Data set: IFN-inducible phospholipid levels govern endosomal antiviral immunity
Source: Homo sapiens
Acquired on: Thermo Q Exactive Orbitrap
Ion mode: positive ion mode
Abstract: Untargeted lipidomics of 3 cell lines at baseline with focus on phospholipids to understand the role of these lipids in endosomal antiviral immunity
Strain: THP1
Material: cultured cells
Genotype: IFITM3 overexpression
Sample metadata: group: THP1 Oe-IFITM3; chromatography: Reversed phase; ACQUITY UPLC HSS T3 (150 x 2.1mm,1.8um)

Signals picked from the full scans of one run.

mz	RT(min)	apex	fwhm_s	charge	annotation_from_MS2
834.7897	11.98	1.3e6	5	1	C53H100O5 [M+NH4]+
860.8056	11.98	1.0e6	7	1
808.7743	11.98	8.0e5	5	1	C51H98O5 [M+NH4]+
904.8313	11.99	1.3e7	5	1	TG 54:2, C57H106O6 [M+NH4]+
878.8158	11.99	3.8e6	5	1	TG 52:1, C55H104O6 [M+NH4]+
930.8469	11.99	1.9e6	5	1
945.8583	11.99	5.7e5	5	1
153.1386	12.02	5.8e5	175	-	C9H17N2+
169.1699	12.04	3.6e6	90	-
892.8316	12.05	5.2e5	5	1
918.8473	12.05	5.0e5	5	1
862.8211	12.10	2.4e6	5	1
563.5394	12.10	6.2e5	5	1
836.8056	12.13	1.8e6	5	1	C53H102O5 [M+NH4]+
888.8369	12.13	5.2e5	7	1
664.6022	12.13	5.2e5	5	1	CE 18:3, C45H74O2 [M+NH4]+
170.1539	12.13	1.5e6	6	-
906.8472	12.13	1.2e6	5	1
932.8630	12.13	1.1e6	4	1	C59H114NO6+
369.3513	12.13	7.4e5	6	1
170.1539	12.25	1.5e6	11	-
864.8369	12.25	1.3e6	5	1
890.8525	12.25	9.8e5	5	1
369.3513	12.27	1.1e6	4	1
666.6178	12.27	5.2e5	4	1	CE 18:2, C45H76O2 [M+NH4]+
369.3514	12.46	6.5e5	4	1
146.1539	12.92	6.2e5	178	-	C8H20NO+
155.1542	13.00	8.2e6	34	1	C9H19N2+
153.1387	13.15	5.5e5	29	-	C9H17N2+
130.1591	13.42	7.8e5	192	1	C8H20N+
296.0678	13.42	5.1e5	5	1
132.1384	13.43	1.6e7	5	1
220.0366	13.43	2.6e6	5	1
225.0325	13.43	1.9e6	5	1
170.1288	13.43	1.5e6	5	1
239.0480	13.43	9.8e5	5	1
217.0622	13.43	9.1e5	5	1
229.0283	13.43	7.3e5	5	1
234.0887	13.43	7.1e5	5	1
278.0896	13.43	6.7e5	5	1
174.0311	13.43	6.3e5	5	1
179.0270	13.43	5.2e5	5	-
234.0523	13.45	2.1e6	5	1
146.1540	13.45	1.6e6	13	1	C8H20NO+
233.0545	13.45	1.2e6	5	1
140.9858	13.45	9.7e5	5	1
131.1545	13.45	5.5e5	5	1
249.2536	13.46	1.4e7	10	1
263.2693	13.46	4.1e6	9	1
199.9991	13.46	1.2e6	5	1
139.9879	13.46	8.7e5	7	1
219.0303	13.46	7.6e5	6	-
204.9951	13.46	6.0e5	5	1
224.0259	13.46	4.8e5	5	-
235.2380	13.48	2.1e7	10	1
199.0013	13.48	8.3e5	6	1
200.0594	13.48	7.4e5	5	1
219.0905	13.48	4.8e5	5	1
221.2224	13.48	9.4e6	9	1
207.2068	13.51	1.9e6	7	1
790.5590	13.53	7.6e5	11	1
146.1652	13.63	8.0e5	9	1
